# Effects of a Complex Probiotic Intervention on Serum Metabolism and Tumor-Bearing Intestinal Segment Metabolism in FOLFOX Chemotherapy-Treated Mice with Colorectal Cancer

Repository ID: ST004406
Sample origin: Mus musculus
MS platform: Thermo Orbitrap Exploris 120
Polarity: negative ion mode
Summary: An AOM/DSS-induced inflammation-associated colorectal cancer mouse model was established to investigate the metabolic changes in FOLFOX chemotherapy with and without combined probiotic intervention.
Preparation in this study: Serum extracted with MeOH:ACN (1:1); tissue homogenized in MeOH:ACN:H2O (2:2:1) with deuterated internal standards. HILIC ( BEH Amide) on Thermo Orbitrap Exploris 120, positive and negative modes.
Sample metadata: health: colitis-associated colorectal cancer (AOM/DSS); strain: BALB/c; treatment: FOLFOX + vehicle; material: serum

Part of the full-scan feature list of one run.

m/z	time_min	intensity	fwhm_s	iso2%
398.103	1.24	9.0e4	8	-
148.028	1.26	1.2e6	5	-
140.975	1.26	1.0e6	30	-
195.975	1.26	7.3e5	30	-
695.330	1.26	5.9e5	19	-
208.985	1.26	5.6e5	12	-
694.665	1.26	5.3e5	22	-
136.891	1.26	5.0e5	12	-
693.999	1.26	4.9e5	27	91
874.004	1.26	4.7e5	12	-
150.025	1.26	4.2e5	5	-
132.867	1.26	4.1e5	25	-
197.972	1.26	3.7e5	30	-
840.663	1.26	3.1e5	25	-
134.865	1.26	3.1e5	18	-
79.957	1.26	3.0e5	20	-
1048.017	1.26	2.8e5	28	-
329.481	1.26	2.6e5	11	-
834.675	1.26	2.6e5	7	-
803.333	1.26	2.4e5	29	-
977.347	1.26	2.4e5	29	-
552.658	1.26	2.3e5	7	-
462.988	1.26	2.2e5	19	62
125.990	1.26	2.2e5	19	-
639.665	1.26	2.2e5	5	-
803.999	1.26	2.2e5	11	-
925.011	1.26	2.1e5	21	-
515.991	1.26	2.1e5	17	-
676.332	1.26	2.0e5	9	-
355.983	1.26	2.0e5	13	-
947.252	1.26	1.9e5	23	-
135.894	1.26	1.9e5	13	-
184.004	1.26	1.8e5	5	-
588.659	1.26	1.8e5	14	-
623.994	1.26	1.7e5	27	-
606.326	1.26	1.7e5	15	-
604.995	1.26	1.7e5	15	-
767.998	1.26	1.6e5	25	-
640.331	1.26	1.6e5	27	-
326.087	1.26	1.6e5	4	-
819.005	1.26	1.6e5	11	-
587.993	1.26	1.6e5	17	-
248.979	1.26	1.5e5	17	-
199.001	1.26	1.5e5	10	-
331.479	1.26	1.5e5	3	-
515.325	1.26	1.5e5	9	-
211.000	1.26	1.4e5	9	-
606.992	1.26	1.4e5	9	-
839.661	1.26	1.4e5	11	-
550.660	1.26	1.4e5	9	-
461.989	1.26	1.3e5	5	-
106.922	1.26	1.3e5	17	-
460.991	1.26	1.3e5	13	-
182.003	1.26	1.2e5	27	-
428.318	1.26	1.1e5	4	-
427.653	1.26	1.1e5	9	-
874.333	1.26	1.0e5	5	-
1047.352	1.26	9.8e4	11	-
838.670	1.27	6.9e5	29	-
836.672	1.27	6.2e5	21	-
144.969	1.27	3.2e5	29	-
692.668	1.27	2.7e5	14	-
871.342	1.27	2.5e5	26	-
328.483	1.27	2.3e5	11	-
927.673	1.27	2.2e5	14	-
217.011	1.27	2.1e5	5	-
642.327	1.27	1.9e5	16	-
676.997	1.27	1.8e5	29	-
766.666	1.27	1.6e5	28	-
730.666	1.27	1.4e5	22	-
835.340	1.28	4.3e5	28	-
659.329	1.28	2.6e5	11	-
782.338	1.28	2.6e5	27	-
841.332	1.28	2.2e5	17	-
517.322	1.28	2.0e5	20	-
640.996	1.28	2.0e5	13	-
785.998	1.28	1.9e5	27	-
657.998	1.28	1.9e5	28	-
1020.004	1.28	1.5e5	7	-
941.013	1.28	1.5e5	13	-
660.660	1.28	1.5e5	5	-
979.676	1.28	1.4e5	10	-
675.666	1.28	1.4e5	13	-
604.329	1.28	1.3e5	10	-
496.992	1.28	1.3e5	21	-
225.023	1.28	1.2e5	3	-
1054.342	1.28	1.2e5	14	-
407.988	1.28	1.2e5	10	-
108.919	1.28	1.1e5	17	-
217.029	1.28	1.1e5	14	-
169.017	1.28	1.1e5	11	-
327.484	1.28	9.0e4	8	-
836.006	1.29	7.3e5	30	-
157.027	1.29	2.7e5	5	-
658.663	1.29	2.1e5	21	-
841.996	1.29	1.9e5	19	-
551.326	1.29	1.8e5	17	-
677.663	1.29	1.7e5	17	-
553.323	1.29	1.7e5	29	-
870.010	1.29	1.3e5	9	-
303.978	1.29	1.3e5	16	-
840.327	1.29	1.3e5	9	-
136.863	1.29	1.2e5	17	-
692.002	1.29	1.2e5	18	-
643.659	1.29	1.1e5	7	-
257.077	1.30	6.7e5	5	-
293.054	1.30	4.3e5	5	-
126.995	1.30	2.1e5	21	-
764.670	1.30	1.6e5	10	-
295.050	1.30	1.6e5	3	-
838.253	1.30	1.2e5	9	-
927.007	1.31	2.4e5	29	-
292.070	1.31	1.9e5	5	-
514.283	1.31	1.3e5	9	-
184.946	1.31	1.1e5	14	-
1157.520	1.31	1.0e5	4	-
1107.512	1.31	9.9e4	5	-
1077.017	1.32	2.4e5	29	-
1049.683	1.32	1.5e5	23	-
948.503	1.33	1.2e5	10	-
1017.673	1.33	1.2e5	11	-
323.089	1.33	1.1e5	3	-
945.007	1.34	8.6e5	29	-
123.949	1.34	2.1e5	19	-
781.007	1.34	1.3e5	6	-
947.336	1.34	1.1e5	5	-
942.261	1.34	9.5e4	9	-
211.001	1.34	8.0e4	7	-
838.003	1.36	1.1e6	29	-
696.662	1.36	3.4e5	29	-
499.655	1.36	2.8e5	11	-
1081.010	1.36	1.8e5	9	-
605.661	1.36	1.5e5	16	-
660.661	1.36	1.4e5	11	-
1066.261	1.36	1.3e5	8	-
837.751	1.36	1.3e5	19	-
1145.766	1.36	1.1e5	6	-
624.659	1.36	1.0e5	7	-
1079.512	1.37	2.6e5	29	-
641.662	1.37	2.1e5	30	-
928.339	1.37	2.0e5	29	-
786.997	1.37	1.8e5	29	-
409.984	1.37	1.7e5	16	-
1024.018	1.37	1.2e5	7	-
1049.516	1.37	9.6e4	7	-
962.342	1.37	8.5e4	9	-
1032.347	1.38	2.8e5	29	-
981.673	1.38	1.4e5	17	-
1157.021	1.38	1.3e5	10	-
930.007	1.38	1.3e5	9	-
1132.515	1.38	1.3e5	5	-
1075.517	1.38	9.1e4	3	-
782.005	1.39	1.4e5	15	-
931.507	1.39	1.1e5	6	-
229.048	1.40	1.1e6	9	-
231.045	1.40	3.9e5	9	-
932.505	1.40	1.1e5	5	-
209.968	1.40	1.1e5	4	-
1169.770	1.40	1.0e5	11	-
1052.012	1.41	7.9e5	30	-
1012.015	1.41	2.1e5	27	-
903.758	1.41	1.9e5	25	-
642.993	1.41	1.2e5	6	-
837.505	1.42	4.1e5	27	-
163.039	1.42	1.9e5	15	-
916.010	1.42	1.7e5	27	-
837.260	1.42	1.6e5	11	-
1091.269	1.42	1.3e5	4	-
731.998	1.43	2.9e5	29	-
783.503	1.43	2.1e5	27	-
125.946	1.43	2.1e5	18	-
1050.516	1.43	1.9e5	25	-
1036.341	1.43	1.9e5	30	-
782.505	1.43	1.4e5	9	-
893.003	1.43	1.3e5	11	-
518.279	1.43	1.1e5	6	-
302.034	1.43	1.1e5	13	-
1161.013	1.43	1.0e5	8	-
1090.266	1.43	1.0e5	6	-
1080.012	1.44	2.4e5	24	-
729.501	1.44	2.0e5	14	-
890.008	1.44	1.8e5	17	-
1031.016	1.44	1.8e5	18	-
1064.764	1.44	1.6e5	15	-
623.328	1.44	1.4e5	18	-
728.004	1.44	1.0e5	6	-
901.553	1.44	1.0e5	4	-
920.502	1.44	1.0e5	4	-
945.506	1.46	7.1e5	28	-
980.676	1.46	4.9e5	29	-
838.503	1.46	4.0e5	27	-
945.257	1.46	3.1e5	27	-
834.009	1.46	2.1e5	29	-
1174.264	1.46	1.6e5	7	-
976.681	1.46	1.6e5	21	-
902.259	1.46	1.1e5	7	-
934.253	1.46	1.1e5	7	-
1017.342	1.47	4.7e5	29	-
978.678	1.47	4.1e5	29	-
1031.682	1.47	2.3e5	27	-
1055.340	1.47	2.1e5	28	-
1019.340	1.47	2.0e5	21	-
1172.767	1.47	2.0e5	14	-
1157.520	1.47	1.7e5	17	-
1184.519	1.47	1.6e5	7	-
1186.518	1.47	1.4e5	20	-
1024.512	1.47	1.1e5	9	-
617.271	1.47	1.0e5	7	-
363.206	1.47	8.3e4	4	-
496.295	1.48	4.1e5	9	74
1048.684	1.48	3.4e5	21	-
1053.010	1.48	3.3e5	29	-
1010.762	1.48	3.1e5	23	-
1079.013	1.48	2.8e5	19	-
1145.766	1.48	1.9e5	15	-
899.552	1.48	1.6e5	12	-
287.089	1.48	1.5e5	3	-
729.002	1.48	1.3e5	23	-
1102.524	1.48	1.1e5	4	-
460.318	1.49	2.3e5	11	-
941.512	1.49	2.1e5	28	-
838.253	1.49	1.7e5	4	-
942.761	1.49	1.6e5	24	-
1014.348	1.49	1.4e5	10	-
906.255	1.49	1.3e5	11	-
1047.355	1.49	1.2e5	8	-
984.669	1.49	1.2e5	9	-
764.670	1.49	1.1e5	7	-
980.010	1.50	5.0e5	29	-
1051.014	1.50	4.2e5	29	-
838.568	1.50	4.0e5	11	-
873.338	1.50	4.0e5	26	-
1033.014	1.50	3.3e5	29	-
930.759	1.50	3.0e5	28	-
809.535	1.50	3.0e5	11	56
220.031	1.50	2.7e5	7	-
1035.676	1.50	2.5e5	16	-
946.754	1.50	2.1e5	11	-
1076.516	1.50	2.1e5	29	-
915.516	1.50	1.7e5	25	-
1013.758	1.50	1.6e5	19	-
1013.010	1.50	1.5e5	18	-
1159.516	1.50	1.3e5	21	-
836.339	1.50	1.2e5	9	-
1030.350	1.50	1.1e5	9	-
1049.350	1.51	4.9e5	29	-
1054.009	1.51	4.5e5	29	-
979.344	1.51	4.5e5	29	-
283.034	1.51	2.1e5	3	-
865.595	1.51	1.8e5	10	-
818.339	1.51	1.3e5	25	-
982.338	1.51	1.3e5	21	-
1018.342	1.51	1.2e5	11	-
1053.509	1.51	1.1e5	11	-
140.010	1.52	2.2e6	5	-
351.056	1.52	6.8e5	4	-
999.639	1.52	3.6e5	5	65
872.007	1.52	3.6e5	27	-
867.610	1.52	3.5e5	11	-
519.244	1.52	3.0e5	6	-
1078.513	1.52	2.8e5	27	-
929.760	1.52	2.6e5	27	-
618.363	1.52	2.6e5	4	-
353.053	1.52	2.5e5	3	-
943.343	1.52	2.2e5	28	-
1173.765	1.52	1.9e5	18	-
997.623	1.52	1.9e5	3	-
1016.343	1.52	1.7e5	29	-
781.672	1.52	1.6e5	10	-
1065.017	1.52	1.6e5	6	-
930.015	1.52	1.5e5	5	-
1133.017	1.52	1.4e5	6	-
1143.771	1.52	1.3e5	10	-
312.225	1.53	4.0e5	8	-
925.675	1.53	3.1e5	15	-
194.010	1.53	2.8e5	5	-
1056.005	1.53	1.8e5	29	-
1015.678	1.53	1.6e5	23	-
1090.767	1.53	1.4e5	21	-
1034.012	1.53	1.4e5	13	-
820.335	1.53	1.4e5	26	-
840.584	1.54	1.4e6	13	-
837.566	1.54	7.5e5	11	-
1050.681	1.54	6.5e5	29	-
1016.011	1.54	5.4e5	29	-
869.622	1.54	3.5e5	9	-
868.614	1.54	3.1e5	13	-
1012.759	1.54	2.7e5	10	-
945.341	1.54	2.7e5	29	-
1104.017	1.54	2.6e5	10	-
1106.014	1.54	2.4e5	23	-
1052.511	1.54	2.1e5	21	-
1103.020	1.54	2.1e5	27	-
979.677	1.54	1.9e5	15	-
942.678	1.54	1.7e5	28	-
1063.643	1.54	1.5e5	3	-
1017.677	1.54	1.1e5	8	-
1005.685	1.55	6.1e5	5	46
93.511	1.55	2.4e5	10	-
800.670	1.55	2.4e5	29	-
1003.672	1.55	2.2e5	5	-
984.005	1.55	1.8e5	28	-
929.261	1.55	1.7e5	28	-
813.566	1.55	1.6e5	11	-
729.501	1.55	1.4e5	8	-
1031.017	1.55	1.4e5	8	-
874.334	1.55	1.3e5	11	-
932.507	1.55	1.3e5	8	-
1171.269	1.57	2.9e5	23	-
164.057	1.57	2.3e5	5	-
861.659	1.57	1.9e5	9	-
731.498	1.57	1.8e5	28	-
897.594	1.57	1.8e5	5	-
494.279	1.57	1.6e5	8	-
903.259	1.57	1.5e5	29	-
892.506	1.57	1.5e5	11	-
1063.764	1.57	1.2e5	21	-
865.642	1.57	1.2e5	3	-
93.623	1.57	9.9e4	7	-
305.053	1.58	3.5e5	6	-
1078.014	1.58	2.7e5	28	-
1158.018	1.58	2.0e5	17	108
1080.511	1.58	1.9e5	27	-
200.033	1.58	1.5e5	7	-
642.327	1.58	1.5e5	6	-
434.302	1.58	1.2e5	5	-
827.582	1.58	1.1e5	5	-
1052.678	1.59	5.8e5	29	-
94.183	1.59	5.2e5	5	-
785.000	1.59	4.2e5	29	-
784.002	1.59	3.1e5	27	-
931.757	1.59	2.9e5	27	-
1033.679	1.59	2.9e5	29	-
943.758	1.59	2.7e5	29	-
768.582	1.59	2.6e5	8	-
918.505	1.59	2.4e5	24	-
1104.516	1.59	2.1e5	28	-
1076.017	1.59	2.0e5	23	-
1144.267	1.59	1.8e5	22	-
920.005	1.59	1.6e5	23	-
1055.007	1.59	1.6e5	30	-
131.071	1.59	1.6e5	13	-
1146.266	1.59	1.6e5	8	-
948.502	1.59	1.5e5	11	-
1170.271	1.59	1.5e5	15	-
462.987	1.59	1.4e5	7	-
605.661	1.59	1.2e5	7	-
1014.260	1.59	1.2e5	7	-
1156.023	1.59	1.1e5	7	-
1067.257	1.59	1.0e5	5	-
946.006	1.60	8.4e5	29	36
1053.343	1.60	4.1e5	29	-
942.012	1.60	4.0e5	28	-
89.969	1.60	3.5e5	9	-
836.505	1.60	3.3e5	28	-
1013.347	1.60	2.6e5	9	-
916.511	1.60	2.5e5	11	-
470.279	1.60	2.4e5	7	-
904.756	1.60	2.4e5	15	-
1172.269	1.60	2.2e5	21	-
903.588	1.60	2.1e5	9	-
730.665	1.60	1.9e5	4	-
472.276	1.60	1.7e5	5	-
1091.765	1.60	1.6e5	6	-
1103.517	1.60	1.5e5	22	-
167.034	1.60	1.5e5	3	-
137.024	1.60	1.5e5	10	-
1157.017	1.60	1.5e5	8	-
659.054	1.60	1.4e5	31	-
658.663	1.60	1.4e5	6	-
1015.346	1.61	4.6e5	29	-
1014.681	1.61	4.4e5	29	-
797.651	1.61	3.5e5	5	-
1035.011	1.61	2.9e5	28	-
945.755	1.61	2.8e5	11	-
1010.263	1.61	2.3e5	28	-
125.946	1.61	2.1e5	8	-
94.405	1.61	1.3e5	7	-
108.919	1.61	1.2e5	7	-
922.576	1.61	1.2e5	4	-
905.600	1.62	4.3e5	10	-
907.601	1.62	3.0e5	8	-
94.294	1.62	2.8e5	9	-
917.507	1.62	2.8e5	5	-
93.959	1.62	2.7e5	11	-
930.260	1.62	2.6e5	28	-
784.501	1.62	2.3e5	27	-
890.506	1.62	2.3e5	23	-
797.508	1.62	1.8e5	5	-
1186.019	1.62	1.4e5	21	-
94.070	1.62	1.3e5	6	-
677.663	1.62	1.2e5	7	-
906.254	1.62	1.2e5	5	-
1174.263	1.62	1.1e5	5	-
765.336	1.62	1.1e5	4	-
931.258	1.63	3.1e5	24	-
923.574	1.63	2.0e5	7	-
795.637	1.63	1.6e5	5	-
813.483	1.63	1.4e5	3	-
1016.677	1.64	4.5e5	29	-
